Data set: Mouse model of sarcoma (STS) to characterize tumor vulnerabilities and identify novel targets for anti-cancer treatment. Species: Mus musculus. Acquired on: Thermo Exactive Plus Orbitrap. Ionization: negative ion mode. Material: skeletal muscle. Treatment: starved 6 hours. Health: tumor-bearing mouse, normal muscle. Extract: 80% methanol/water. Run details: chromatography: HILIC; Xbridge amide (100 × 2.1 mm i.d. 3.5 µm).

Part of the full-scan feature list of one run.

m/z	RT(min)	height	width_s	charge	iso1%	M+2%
536.095	7.70	1.8e5	5	-	-	-
297.083	7.70	1.2e5	8	-	-	-
250.973	7.70	1.0e5	8	-	-	-
152.535	7.70	7.7e4	5	-	-	-
236.957	7.72	3.7e5	5	-	-	-
173.518	7.72	2.6e5	6	-	-	-
211.001	7.72	2.5e5	12	-	-	-
366.960	7.72	1.7e5	6	-	-	-
411.021	7.72	1.5e5	5	-	-	-
135.026	7.72	8.6e4	7	-	-	-
380.060	7.72	8.0e4	10	-	-	-
270.987	7.72	6.4e4	7	-	-	-
969.300	7.74	2.7e5	3	-	-	-
314.906	7.74	2.4e5	13	-	-	-
282.963	7.74	2.2e5	5	-	-	-
198.918	7.74	1.8e5	18	-	-	-
871.323	7.74	1.6e5	5	-	-	-
236.023	7.74	1.1e5	5	-	-	-
882.741	7.75	3.7e5	5	-	-	-
272.054	7.75	3.6e5	6	-	-	-
257.007	7.75	3.0e5	20	-	-	-
980.718	7.75	2.8e5	3	-	-	-
462.067	7.75	2.8e5	5	-	-	-
948.778	7.75	2.6e5	5	2	158	-
114.020	7.75	2.1e5	7	-	-	-
932.230	7.75	1.8e5	5	-	-	-
629.138	7.75	1.8e5	5	-	-	-
294.928	7.75	1.5e5	7	-	-	-
579.028	7.75	1.4e5	5	-	-	-
142.051	7.75	1.2e5	6	-	-	-
284.978	7.75	1.1e5	5	-	-	-
347.998	7.75	9.5e4	9	-	-	-
160.930	7.75	7.7e4	5	-	-	-
363.035	7.75	7.0e4	6	-	-	-
187.109	7.75	5.8e4	5	-	-	-
347.987	7.75	4.7e4	7	-	-	-
330.880	7.75	4.7e4	10	-	-	-
420.022	7.77	3.1e5	6	-	-	-
247.094	7.77	2.1e5	5	-	-	-
275.017	7.77	2.0e5	7	-	-	-
